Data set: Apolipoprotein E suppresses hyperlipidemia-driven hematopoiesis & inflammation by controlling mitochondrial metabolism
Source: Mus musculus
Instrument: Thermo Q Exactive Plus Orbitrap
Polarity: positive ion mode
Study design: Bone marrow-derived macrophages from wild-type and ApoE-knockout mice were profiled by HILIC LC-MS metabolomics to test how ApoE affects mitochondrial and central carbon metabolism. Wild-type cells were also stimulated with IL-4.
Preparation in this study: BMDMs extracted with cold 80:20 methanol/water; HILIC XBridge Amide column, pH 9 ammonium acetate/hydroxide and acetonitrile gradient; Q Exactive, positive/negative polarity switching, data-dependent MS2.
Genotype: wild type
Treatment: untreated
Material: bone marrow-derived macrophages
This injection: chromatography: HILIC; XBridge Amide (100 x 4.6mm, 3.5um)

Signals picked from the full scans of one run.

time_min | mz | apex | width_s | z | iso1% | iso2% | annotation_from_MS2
3.18 | 387.193 | 9.9e7 | 10 | 1 | 21 | 2 |
3.18 | 387.181 | 2.6e7 | 10 | 1 | 26 | - |
3.18 | 425.136 | 1.3e7 | 10 | 1 | 24 | 5 |
3.18 | 368.264 | 8.1e6 | 10 | 1 | 18 | - |
3.18 | 664.462 | 6.9e6 | 10 | 1 | 36 | - |
3.18 | 288.217 | 5.8e6 | 10 | 1 | 15 | - |
3.18 | 685.391 | 4.3e6 | 10 | 1 | 36 | - |
3.18 | 324.202 | 4.2e6 | 10 | - | - | - |
3.18 | 258.170 | 3.7e6 | 10 | - | - | - |
3.18 | 271.191 | 3.1e6 | 10 | - | - | - |
3.18 | 790.395 | 3.0e6 | 7 | - | - | - |
3.18 | 586.452 | 2.8e6 | 8 | 1 | 29 | - |
3.18 | 630.478 | 2.3e6 | 8 | 1 | 45 | - |
3.18 | 607.381 | 2.3e6 | 10 | - | - | - |
3.18 | 688.519 | 2.2e6 | 10 | 1 | 42 | - |
3.18 | 241.143 | 2.1e6 | 10 | - | - | - |
3.18 | 267.123 | 2.0e6 | 10 | - | - | - |
3.18 | 373.220 | 1.9e6 | 10 | - | - | - |
3.21 | 310.222 | 5.0e7 | 8 | 1 | 15 | 1 |
3.21 | 293.196 | 2.5e7 | 8 | 1 | 15 | - |
3.21 | 425.149 | 1.1e7 | 10 | 1 | 17 | 4 |
3.21 | 708.488 | 6.0e6 | 8 | 1 | 34 | - |
3.21 | 228.196 | 5.8e6 | 10 | - | - | - |
3.21 | 445.246 | 5.5e6 | 10 | 1 | 26 | - |
3.21 | 409.175 | 5.2e6 | 10 | 1 | 20 | - |
3.21 | 752.513 | 3.9e6 | 7 | 1 | 45 | - |
3.21 | 729.417 | 3.2e6 | 8 | 1 | 44 | - |
3.21 | 390.204 | 3.2e6 | 8 | - | - | - |
3.21 | 445.233 | 2.8e6 | 11 | 1 | 27 | - |
3.21 | 766.557 | 2.5e6 | 8 | 1 | 35 | - |
3.21 | 796.539 | 2.4e6 | 8 | 1 | 38 | - |
3.21 | 296.243 | 2.4e6 | 8 | - | - | - |
3.21 | 674.503 | 2.3e6 | 7 | - | - | - |
3.21 | 244.154 | 2.2e6 | 10 | - | - | - |
3.21 | 651.407 | 2.2e6 | 8 | 1 | 27 | - |
3.21 | 343.188 | 2.2e6 | 8 | - | - | - |
3.21 | 773.442 | 2.1e6 | 8 | - | - | - |
3.21 | 373.177 | 1.9e6 | 8 | - | - | - |
3.21 | 198.053 | 1.9e6 | 10 | - | - | - |
3.24 | 331.152 | 8.2e6 | 8 | 1 | 14 | 7 |
3.24 | 315.178 | 6.4e6 | 8 | 1 | 14 | - |
3.24 | 501.289 | 3.0e6 | 10 | 1 | 29 | - |
3.24 | 540.426 | 1.9e6 | 7 | - | - | - |
3.27 | 235.154 | 6.7e6 | 8 | - | - | - |
3.27 | 252.181 | 5.7e6 | 8 | - | - | - |
3.29 | 282.228 | 2.4e6 | 8 | - | - | - |
3.29 | 324.238 | 2.0e6 | 12 | - | - | - |
3.32 | 316.212 | 6.7e6 | 10 | 1 | 16 | - |
3.32 | 371.198 | 3.4e6 | 8 | 1 | 19 | - |
3.32 | 420.202 | 3.2e6 | 10 | 1 | 25 | - |
3.35 | 266.196 | 8.6e6 | 8 | 1 | 9 | - |
3.35 | 249.170 | 8.1e6 | 8 | 1 | 11 | - |
3.35 | 271.152 | 5.9e6 | 8 | 1 | 12 | - |
3.35 | 212.165 | 5.5e6 | 8 | 1 | 11 | - |
3.35 | 287.126 | 5.3e6 | 8 | 1 | 13 | - |
3.35 | 389.251 | 5.0e6 | 7 | - | - | - |
3.35 | 384.295 | 4.8e6 | 8 | 1 | 21 | - |
3.35 | 245.115 | 4.5e6 | 8 | - | - | - |
3.35 | 265.201 | 2.8e6 | 15 | 1 | 15 | 29 |
3.38 | 224.186 | 1.5e7 | 8 | 1 | 10 | - |
3.38 | 207.159 | 1.4e7 | 8 | 1 | 10 | - |
3.40 | 326.254 | 3.1e7 | 8 | 1 | 16 | 2 |
3.40 | 331.209 | 2.8e7 | 10 | 1 | 15 | 2 |
3.40 | 309.227 | 2.4e7 | 10 | 1 | 14 | - |
3.40 | 347.183 | 1.9e7 | 8 | 1 | 15 | 6 |
3.40 | 261.110 | 4.4e6 | 8 | - | - | - |
3.40 | 485.358 | 2.4e6 | 10 | 1 | 29 | - |
3.40 | 521.335 | 2.0e6 | 8 | 1 | 27 | 27 |
3.43 | 240.181 | 2.8e7 | 8 | 1 | 9 | - |
3.43 | 83.060 | 1.8e7 | 50 | - | - | - |
3.43 | 330.246 | 3.3e6 | 8 | 1 | 21 | - |
3.43 | 282.191 | 3.2e6 | 10 | - | - | - |
3.43 | 123.080 | 2.8e6 | 21 | - | - | - |
3.43 | 243.183 | 2.8e6 | 8 | 2 | 29 | - |
3.43 | 247.154 | 2.3e6 | 8 | - | - | - |
3.43 | 105.042 | 2.1e6 | 36 | - | - | - |
3.46 | 251.185 | 4.1e8 | 8 | 1 | 13 | 1 | C12H27O5+
3.46 | 273.167 | 1.1e8 | 7 | 1 | 13 | 1 |
3.46 | 289.141 | 8.4e7 | 8 | 1 | 13 | 6 |
3.46 | 191.128 | 2.6e6 | 7 | - | - | - |
3.46 | 208.154 | 2.3e6 | 7 | - | - | - |
3.49 | 268.212 | 5.9e7 | 8 | 1 | 12 | 1 |
3.49 | 214.180 | 3.5e6 | 8 | 1 | 11 | - |
3.49 | 251.175 | 3.1e6 | 8 | - | - | - |
3.49 | 251.172 | 2.7e6 | 8 | - | - | - |
3.49 | 210.149 | 2.1e6 | 10 | - | - | - |
3.49 | 382.243 | 2.1e6 | 10 | - | - | - |
3.51 | 858.599 | 1.4e7 | 8 | 1 | 49 | - |
3.51 | 856.583 | 1.2e7 | 8 | 1 | 48 | - |
3.51 | 854.567 | 7.5e6 | 7 | 1 | 59 | - |
3.51 | 884.614 | 5.2e6 | 7 | 1 | 50 | - |
3.51 | 882.599 | 3.9e6 | 7 | 1 | 59 | - |
3.51 | 886.629 | 3.3e6 | 7 | 1 | 56 | - |
3.54 | 794.604 | 1.2e8 | 8 | 1 | 52 | - | PC O-38:5, C46H84NO7P [M+H]+
3.54 | 792.589 | 2.4e7 | 8 | 1 | 52 | - |
3.54 | 820.620 | 2.1e7 | 7 | 1 | 50 | - |
3.54 | 818.605 | 1.8e7 | 8 | 1 | 49 | - |
3.54 | 822.635 | 1.6e7 | 7 | 1 | 50 | 27 |
3.54 | 832.585 | 1.2e7 | 8 | 1 | 51 | - |
3.54 | 830.569 | 7.7e6 | 8 | 1 | 46 | - |
3.54 | 790.573 | 4.9e6 | 8 | 1 | 54 | - |
3.54 | 88.288 | 3.3e6 | 8 | - | - | - |
3.54 | 862.629 | 3.2e6 | 7 | 1 | 57 | - |
3.54 | 88.400 | 2.5e6 | 7 | - | - | - |
3.54 | 90.065 | 2.4e6 | 8 | - | - | - |
3.54 | 864.645 | 2.1e6 | 8 | 1 | 45 | 25 |
3.57 | 766.573 | 3.0e7 | 8 | 1 | 52 | - |
3.57 | 836.614 | 2.6e7 | 10 | 1 | 51 | - |
3.57 | 834.600 | 2.6e7 | 8 | 1 | 51 | - |
3.57 | 780.589 | 5.1e6 | 8 | 1 | 41 | - |
3.57 | 782.601 | 3.1e6 | 7 | 1 | 59 | - |
3.57 | 822.599 | 2.5e6 | 7 | 1 | 48 | - |
3.57 | 88.287 | 2.4e6 | 10 | - | - | - |
3.57 | 85.397 | 2.0e6 | 10 | - | - | - |
3.60 | 768.588 | 1.0e8 | 10 | 1 | 48 | 14 | PC O-36:4, C44H82NO7P [M+H]+
3.60 | 810.599 | 9.8e7 | 10 | 1 | 48 | 16 | PC 38:4, C46H84NO8P [M+H]+
3.60 | 808.584 | 8.7e7 | 10 | 1 | 50 | - |
3.60 | 806.569 | 2.7e7 | 10 | 1 | 55 | - |
3.60 | 89.842 | 3.4e6 | 10 | - | - | - |
3.60 | 237.170 | 2.4e6 | 8 | - | - | - |
3.60 | 85.510 | 2.0e6 | 10 | - | - | - |
3.62 | 782.568 | 1.1e8 | 10 | 1 | 50 | 26 |
3.62 | 780.553 | 1.2e7 | 8 | 1 | 46 | - |
3.62 | 86.951 | 5.0e6 | 7 | - | - | - |
3.62 | 796.582 | 3.5e6 | 8 | 1 | 66 | - |
3.62 | 754.572 | 3.4e6 | 10 | 1 | 54 | - |
3.62 | 87.063 | 2.4e6 | 8 | - | - | - |
3.62 | 86.950 | 2.3e6 | 10 | - | - | - |
3.62 | 772.619 | 1.9e6 | 8 | 1 | 61 | - |
3.65 | 786.599 | 4.7e7 | 10 | 1 | 48 | 19 | PC 36:2, C44H84NO8P [M+H]+
3.65 | 193.143 | 1.8e7 | 8 | 1 | 10 | - |
3.65 | 210.170 | 1.1e7 | 8 | 1 | 9 | - |
3.65 | 740.558 | 4.7e6 | 8 | 1 | 50 | 22 |
3.65 | 744.589 | 4.3e6 | 7 | 1 | 46 | - |
3.65 | 231.099 | 2.9e6 | 8 | - | - | - |
3.65 | 215.125 | 2.4e6 | 8 | - | - | - |
3.68 | 760.583 | 1.1e8 | 7 | 1 | 46 | 12 | PC 34:1, C42H82NO8P [M+H]+
3.68 | 732.553 | 7.1e7 | 7 | 1 | 46 | 16 |
3.68 | 758.568 | 4.1e7 | 7 | 1 | 49 | - |
3.68 | 724.527 | 1.7e7 | 7 | 1 | 47 | - |
3.68 | 746.569 | 9.8e6 | 7 | 1 | 50 | - |
3.68 | 750.542 | 9.2e6 | 8 | 1 | 50 | - |
3.68 | 730.538 | 7.8e6 | 7 | - | - | - |
3.68 | 746.605 | 6.2e6 | 8 | 1 | 41 | - |
3.68 | 768.554 | 4.5e6 | 7 | 1 | 57 | - |
3.68 | 752.556 | 4.3e6 | 8 | 1 | 43 | - |
3.68 | 772.583 | 4.0e6 | 7 | 1 | 55 | - |
3.68 | 754.536 | 4.0e6 | 7 | - | - | - |
3.68 | 466.175 | 3.1e6 | 7 | - | - | - |
3.68 | 748.526 | 3.1e6 | 8 | 1 | 68 | - |
3.68 | 719.577 | 2.8e6 | 7 | - | - | - |
3.68 | 766.536 | 2.7e6 | 10 | - | - | - |
3.68 | 774.598 | 2.5e6 | 8 | 1 | 52 | - |
3.68 | 744.553 | 2.4e6 | 7 | - | - | - |
3.68 | 757.556 | 2.3e6 | 5 | - | - | - |
3.68 | 198.053 | 2.1e6 | 7 | - | - | - |
3.68 | 326.378 | 2.1e6 | 8 | - | - | - |
3.68 | 792.551 | 1.9e6 | 5 | - | - | - |
3.71 | 332.331 | 3.0e7 | 5 | 1 | 25 | - | C23H42N+
3.71 | 360.362 | 2.3e7 | 7 | 1 | 24 | - |
3.71 | 706.537 | 6.6e6 | 5 | - | - | - |
3.79 | 496.340 | 1.0e7 | 7 | 1 | 26 | - | LPC 16:0, C24H50NO7P [M+H]+
3.79 | 524.372 | 7.9e6 | 7 | 1 | 27 | - |
3.79 | 130.159 | 4.7e6 | 7 | - | - | - |
3.79 | 502.293 | 4.2e6 | 7 | 1 | 24 | - |
3.79 | 335.106 | 2.8e6 | 7 | - | - | - |
3.79 | 544.340 | 2.4e6 | 7 | 1 | 27 | - |
3.79 | 522.356 | 2.3e6 | 7 | 1 | 31 | - |
3.79 | 400.342 | 2.0e6 | 7 | 1 | 27 | - |
3.93 | 181.028 | 2.0e6 | 27 | 1 | 5 | - |
3.99 | 81.045 | 4.3e6 | 15 | - | - | - |
4.01 | 123.055 | 2.6e6 | 7 | - | - | - |
4.07 | 130.159 | 1.3e7 | 12 | 1 | 8 | - |
4.07 | 217.104 | 3.6e6 | 28 | 1 | 9 | - |
4.13 | 192.159 | 5.9e6 | 27 | 1 | 9 | - |
4.13 | 344.227 | 3.3e6 | 28 | 1 | 14 | - |
4.15 | 212.149 | 9.7e6 | 32 | 1 | 8 | - |
4.15 | 300.201 | 4.4e6 | 28 | 1 | 11 | 7 |
4.15 | 227.175 | 3.1e6 | 30 | 1 | 13 | - |
4.18 | 256.175 | 6.5e6 | 30 | 1 | 9 | - |
4.18 | 298.097 | 5.1e6 | 35 | - | - | - | 5'-methylthioadenosine, C11H15N5O3S [M+H]+
4.24 | 195.123 | 3.1e7 | 34 | 1 | 8 | 1 |
4.24 | 123.055 | 1.9e7 | 30 | 1 | 7 | - |
4.24 | 83.060 | 1.6e7 | 29 | - | - | - |
4.24 | 239.149 | 4.6e6 | 32 | - | - | - |
4.24 | 200.145 | 3.3e6 | 42 | 1 | 10 | - |
4.24 | 132.102 | 2.8e6 | 71 | - | - | - | C6H14NO2+
4.24 | 244.191 | 1.9e6 | 47 | - | - | - |
4.26 | 151.096 | 1.0e7 | 39 | 1 | 6 | - |
4.26 | 168.123 | 6.2e6 | 39 | - | - | - |
4.26 | 122.081 | 3.8e6 | 57 | - | - | - |
4.26 | 101.071 | 2.8e6 | 56 | 1 | 5 | - |
4.26 | 258.198 | 2.1e6 | 35 | 1 | 12 | - |
4.54 | 83.060 | 1.8e7 | 39 | - | - | - |
4.69 | 81.045 | 6.5e6 | 50 | - | - | - |
4.80 | 170.081 | 7.8e6 | 7 | - | - | - |
4.91 | 170.081 | 1.5e7 | 7 | 1 | 9 | - |
4.97 | 208.154 | 3.4e7 | 56 | 1 | 10 | 1 |
4.97 | 81.045 | 6.8e6 | 10 | - | - | - |
5.00 | 105.042 | 2.7e6 | 69 | - | - | - |
5.05 | 81.045 | 6.2e6 | 7 | - | - | - |
5.17 | 83.060 | 1.7e7 | 20 | - | - | - |
5.31 | 79.990 | 5.0e6 | 32 | 1 | 3 | 9 |
5.31 | 105.042 | 4.0e6 | 18 | 1 | 5 | - |
5.36 | 83.060 | 1.7e7 | 8 | - | - | - |
5.36 | 132.102 | 2.7e6 | 25 | - | - | - | C6H14NO2+
5.42 | 83.060 | 1.7e7 | 24 | - | - | - |
5.42 | 172.152 | 8.1e6 | 14 | - | - | - |
5.42 | 79.990 | 4.7e6 | 19 | 1 | 3 | - |
5.50 | 171.149 | 8.6e7 | 32 | - | - | - |
5.50 | 202.180 | 3.8e7 | 25 | 1 | 12 | - |
5.50 | 132.102 | 2.7e6 | 32 | - | - | - | C6H14NO2+
5.53 | 64.016 | 4.9e6 | 49 | 1 | 2 | - |
5.53 | 105.042 | 3.7e6 | 31 | - | - | - |
5.64 | 83.060 | 1.5e7 | 8 | - | - | - |
5.70 | 64.016 | 4.4e6 | 22 | - | - | - |
5.70 | 167.093 | 2.3e6 | 29 | 1 | 7 | - |
5.73 | 181.028 | 2.3e6 | 51 | 1 | 8 | - |
6.04 | 83.060 | 8.2e6 | 10 | - | - | - |
6.16 | 81.045 | 3.1e6 | 16 | - | - | - |
6.30 | 81.045 | 3.1e6 | 7 | - | - | - |
6.30 | 105.042 | 2.1e6 | 49 | - | - | - |
6.33 | 64.016 | 2.7e6 | 48 | 1 | 3 | - |
6.41 | 83.060 | 7.6e6 | 10 | - | - | - |
6.44 | 83.060 | 8.4e6 | 9 | - | - | - |
6.64 | 114.066 | 1.6e7 | 26 | 1 | 5 | - |
6.64 | 79.990 | 2.3e6 | 43 | - | - | - |
6.73 | 83.060 | 1.1e7 | 50 | - | - | - |
6.73 | 81.045 | 3.5e6 | 64 | - | - | - |
6.75 | 139.050 | 4.0e6 | 14 | 1 | 7 | - |
6.75 | 127.072 | 2.0e6 | 10 | - | - | - |
6.78 | 158.154 | 1.7e7 | 8 | 1 | 9 | - |
6.78 | 170.081 | 1.0e7 | 7 | 1 | 9 | - |
6.78 | 246.170 | 2.7e6 | 20 | 1 | 11 | 3 |
6.87 | 74.096 | 3.8e6 | 5 | - | - | - |
6.90 | 170.081 | 1.2e7 | 10 | 1 | 8 | 1 |
6.92 | 74.096 | 1.7e7 | 7 | 1 | 4 | - |
7.10 | 118.123 | 2.1e6 | 9 | 1 | 6 | - |
7.19 | 166.086 | 5.8e6 | 5 | - | - | - | C9H12NO2+
7.19 | 134.117 | 2.5e6 | 11 | 1 | 7 | - |
7.24 | 232.154 | 1.9e6 | 21 | 1 | 12 | - |
7.27 | 205.097 | 6.0e6 | 21 | - | - | - | Tryptophan, C11H12N2O2 [M+H]+
7.39 | 104.107 | 5.7e8 | 7 | 1 | 6 | - |
7.39 | 148.114 | 1.3e7 | 9 | 1 | 6 | - |
7.39 | 147.117 | 3.2e6 | 9 | 1 | 7 | 24 |
7.39 | 105.104 | 1.9e6 | 9 | - | - | - |
7.42 | 104.104 | 2.8e6 | 9 | - | - | - |
7.45 | 166.086 | 4.0e7 | 21 | 1 | 10 | - | C9H12NO2+
7.45 | 120.081 | 5.0e6 | 21 | 1 | 11 | - |
7.50 | 146.980 | 1.9e6 | 19 | - | - | - |
7.65 | 86.096 | 4.5e6 | 20 | - | - | - |
7.65 | 90.091 | 1.9e6 | 10 | 1 | 4 | - |
7.67 | 713.065 | 1.3e7 | 48 | - | - | - |
7.67 | 711.068 | 1.1e7 | 50 | 1 | 9 | - |
7.67 | 715.062 | 1.1e7 | 50 | 1 | 7 | 53 |
7.67 | 144.982 | 6.9e6 | 26 | - | - | - |
7.67 | 709.071 | 5.8e6 | 50 | - | - | - |
7.67 | 719.056 | 2.4e6 | 48 | 1 | 6 | 30 |
7.84 | 146.980 | 3.2e6 | 20 | - | - | - |
7.87 | 144.982 | 7.9e6 | 12 | - | - | - |
7.90 | 335.105 | 9.2e6 | 8 | 1 | 15 | 3 |
7.93 | 132.102 | 1.6e8 | 12 | 1 | 0 | - |
7.93 | 220.118 | 4.3e7 | 8 | 1 | 10 | - |
7.93 | 218.138 | 1.5e7 | 20 | 1 | 11 | - | C10H20NO4+
7.93 | 166.086 | 1.3e7 | 8 | 1 | 8 | - |
7.93 | 86.096 | 1.1e7 | 12 | 1 | 5 | - |
7.93 | 133.105 | 1.0e7 | 13 | 1 | 2 | - |
7.93 | 134.027 | 5.3e6 | 8 | - | - | - |
7.93 | 209.102 | 4.7e6 | 8 | - | - | - |
7.93 | 146.980 | 3.9e6 | 30 | 1 | 4 | - |
7.93 | 226.128 | 3.5e6 | 8 | - | - | - |
7.93 | 81.045 | 3.4e6 | 32 | - | - | - |
7.96 | 353.116 | 1.1e7 | 13 | 1 | 16 | 4 |
7.96 | 242.100 | 4.5e6 | 7 | 1 | 10 | - |
7.96 | 231.084 | 3.9e6 | 8 | 1 | 7 | - |
7.96 | 258.074 | 2.8e6 | 7 | - | - | - |
7.96 | 90.055 | 1.9e6 | 55 | - | - | - |
7.98 | 83.060 | 1.2e7 | 13 | - | - | - |
7.98 | 152.054 | 2.5e6 | 20 | 1 | 6 | 9 |
8.01 | 170.081 | 5.7e6 | 17 | 1 | 7 | - |
8.01 | 76.076 | 3.9e6 | 8 | - | - | - |
8.04 | 105.042 | 4.1e6 | 12 | 1 | 5 | - |
8.07 | 118.086 | 2.6e8 | 8 | - | - | - |
8.07 | 198.087 | 7.5e6 | 10 | 1 | 7 | - |
8.07 | 79.990 | 5.6e6 | 12 | - | - | - |
8.07 | 158.117 | 5.0e6 | 15 | 1 | 9 | - |
8.09 | 265.111 | 1.2e8 | 10 | 1 | 12 | 4 | C12H17N4OS+
8.09 | 122.071 | 1.1e7 | 10 | 1 | 6 | - |
8.09 | 181.028 | 6.5e6 | 30 | 1 | 6 | - |
8.09 | 144.048 | 4.8e6 | 10 | 1 | 6 | 5 |
8.09 | 134.117 | 3.4e6 | 5 | - | - | - |
8.09 | 165.051 | 2.4e6 | 30 | 1 | 5 | - |
8.12 | 150.058 | 6.1e7 | 20 | 1 | 5 | - | Methionine, C5H11NO2S [M+H]+
8.12 | 139.050 | 2.0e7 | 8 | 1 | 7 | - |
8.12 | 83.060 | 1.3e7 | 21 | - | - | - |
8.12 | 315.166 | 1.1e7 | 13 | 1 | 12 | 2 |
8.12 | 64.016 | 7.2e6 | 30 | 1 | 2 | - |
8.12 | 133.032 | 5.3e6 | 20 | 1 | 5 | 4 |
8.12 | 262.165 | 4.9e6 | 12 | 1 | 12 | - |
8.12 | 146.165 | 4.2e6 | 12 | - | - | - | spermidine, C7H19N3 [M+H]+
8.15 | 119.089 | 1.7e7 | 21 | 1 | 2 | - |
8.15 | 81.045 | 4.0e6 | 46 | - | - | - |
8.15 | 382.190 | 2.3e6 | 8 | 1 | 18 | - |
8.17 | 156.042 | 7.7e6 | 13 | 1 | 6 | 7 |
8.17 | 140.068 | 7.4e6 | 12 | 1 | 5 | - |
8.17 | 235.165 | 6.2e6 | 8 | 1 | 8 | - |
8.17 | 144.102 | 4.1e6 | 17 | 1 | 7 | - |
8.17 | 118.091 | 2.1e6 | 21 | - | - | - |
8.20 | 134.117 | 1.1e7 | 12 | 1 | 6 | - |
8.23 | 251.196 | 2.1e6 | 10 | 1 | 11 | - |
8.26 | 176.139 | 7.2e7 | 10 | 1 | 7 | - |
8.26 | 104.107 | 4.3e7 | 7 | 1 | 5 | - |
8.34 | 182.081 | 6.0e7 | 12 | 1 | 9 | - | C9H12NO3+
8.34 | 72.081 | 8.7e6 | 7 | 1 | 4 | - |
8.34 | 105.042 | 5.0e6 | 13 | - | - | - |
8.34 | 165.054 | 4.2e6 | 12 | 1 | 9 | - |
8.34 | 136.076 | 4.0e6 | 12 | 1 | 10 | - |
8.34 | 177.134 | 2.8e6 | 8 | 1 | 8 | - |
8.37 | 204.123 | 2.2e8 | 8 | 1 | 10 | 1 |
8.37 | 146.165 | 6.7e6 | 10 | 1 | 8 | - | spermidine, C7H19N3 [M+H]+
8.40 | 96.922 | 2.7e6 | 15 | - | - | - |
8.42 | 83.060 | 1.1e7 | 25 | - | - | - |
8.42 | 178.024 | 3.1e6 | 8 | - | - | - |
8.45 | 242.079 | 1.9e7 | 8 | 1 | 9 | 6 |
8.48 | 340.055 | 4.2e6 | 12 | 1 | 13 | 13 |
8.51 | 136.940 | 2.5e8 | 7 | 1 | 2 | - |
8.51 | 257.993 | 5.9e6 | 10 | 1 | 8 | 13 |
8.53 | 79.990 | 6.8e7 | 8 | - | - | - |
8.53 | 193.998 | 2.3e7 | 15 | 1 | 4 | 11 |
8.53 | 166.951 | 8.5e6 | 17 | 1 | 3 | 13 |
8.53 | 291.975 | 6.2e6 | 12 | 1 | 9 | 22 |
8.53 | 406.826 | 6.1e6 | 12 | 1 | 7 | 64 |
8.53 | 504.803 | 3.6e6 | 10 | 1 | 12 | 74 |
8.53 | 389.951 | 2.8e6 | 12 | 1 | 13 | 29 |
8.53 | 414.897 | 2.6e6 | 17 | - | - | - |
8.53 | 602.780 | 2.1e6 | 10 | 1 | 14 | 74 |
8.56 | 234.917 | 1.3e8 | 13 | 1 | 4 | 22 |
8.56 | 112.896 | 1.0e8 | 17 | - | - | - |
8.56 | 79.990 | 7.5e7 | 18 | - | - | - |
8.56 | 332.894 | 6.5e7 | 13 | 1 | 7 | 29 |
8.56 | 114.893 | 5.1e7 | 17 | - | - | - |
8.56 | 308.849 | 2.3e7 | 12 | 1 | 4 | 59 |
8.56 | 430.870 | 1.7e7 | 12 | 1 | 8 | 32 |
8.56 | 210.872 | 1.4e7 | 15 | 1 | 2 | 47 |
8.56 | 528.848 | 7.3e6 | 12 | 1 | 10 | 41 |
8.56 | 81.988 | 7.0e6 | 20 | 1 | 2 | - |
8.56 | 116.891 | 5.2e6 | 17 | - | - | - |
8.56 | 626.823 | 3.7e6 | 12 | 1 | 15 | 50 |
8.56 | 284.805 | 3.3e6 | 12 | - | - | - |
8.56 | 286.802 | 2.9e6 | 13 | - | - | - |
8.56 | 312.844 | 2.5e6 | 12 | - | - | - |
8.56 | 186.828 | 2.4e6 | 15 | - | - | - |
8.59 | 136.940 | 2.5e8 | 10 | 1 | 2 | 15 |
8.59 | 152.935 | 2.0e6 | 17 | - | - | - |
8.59 | 238.913 | 1.9e6 | 13 | - | - | - |
8.64 | 299.910 | 2.1e7 | 10 | 1 | 3 | 22 |
8.64 | 397.887 | 7.8e6 | 8 | 1 | 7 | 31 |
8.64 | 275.866 | 4.8e6 | 10 | - | - | - |
8.64 | 495.864 | 3.6e6 | 8 | 1 | 9 | 39 |
8.64 | 277.863 | 2.6e6 | 10 | - | - | - |
8.64 | 373.843 | 2.1e6 | 8 | - | - | - |
8.64 | 593.841 | 1.9e6 | 8 | - | - | - |
8.67 | 201.934 | 6.9e7 | 10 | 1 | 2 | 15 |
8.67 | 163.978 | 3.0e7 | 10 | 1 | 2 | 5 |
8.67 | 364.903 | 5.1e6 | 8 | - | - | - |
8.67 | 326.948 | 1.9e6 | 8 | - | - | - |
8.70 | 126.022 | 8.8e7 | 10 | 1 | 2 | 4 |
8.70 | 316.920 | 1.1e7 | 7 | 1 | 7 | - |
8.70 | 143.048 | 7.1e6 | 10 | - | - | - |
8.70 | 167.048 | 4.9e6 | 10 | 1 | 4 | - |
8.70 | 64.016 | 4.8e6 | 7 | - | - | - |
8.70 | 116.071 | 2.9e6 | 12 | - | - | - |
8.73 | 120.966 | 4.2e7 | 7 | - | - | - |
8.73 | 218.943 | 3.9e7 | 5 | 1 | 4 | 14 |
8.73 | 185.960 | 3.5e7 | 7 | - | - | - |
8.73 | 300.946 | 2.4e7 | 7 | - | - | - |
8.73 | 96.922 | 1.0e7 | 7 | - | - | - |
8.73 | 267.963 | 9.1e6 | 5 | - | - | - |
8.73 | 283.937 | 6.6e6 | 5 | - | - | - |
8.73 | 98.919 | 3.2e6 | 7 | - | - | - |
8.73 | 122.964 | 3.2e6 | 7 | - | - | - |
8.75 | 105.042 | 6.7e7 | 5 | - | - | - |
8.75 | 284.972 | 6.0e7 | 7 | - | - | - |
8.75 | 202.969 | 5.0e7 | 5 | - | - | - |
8.75 | 169.986 | 4.2e7 | 8 | 1 | 2 | 4 |
8.75 | 366.975 | 2.7e7 | 5 | - | - | - |
8.75 | 251.989 | 2.3e7 | 11 | 1 | 4 | 4 |
8.75 | 148.004 | 1.9e7 | 7 | - | - | - |
8.75 | 448.978 | 1.5e7 | 5 | - | - | - |
8.75 | 530.981 | 8.4e6 | 5 | - | - | - |
8.75 | 211.012 | 7.1e6 | 10 | - | - | - |
8.75 | 612.983 | 4.2e6 | 5 | - | - | - |
8.75 | 204.967 | 3.3e6 | 7 | - | - | - |
8.75 | 178.925 | 3.2e6 | 5 | - | - | - |
8.75 | 694.985 | 2.6e6 | 5 | - | - | - |
8.75 | 227.944 | 2.5e6 | 5 | - | - | - |
8.75 | 316.982 | 2.4e6 | 5 | - | - | - |
8.75 | 309.947 | 2.3e6 | 7 | - | - | - |
8.75 | 123.971 | 2.0e6 | 11 | - | - | - |
8.78 | 244.954 | 5.1e7 | 13 | 1 | 4 | 29 |
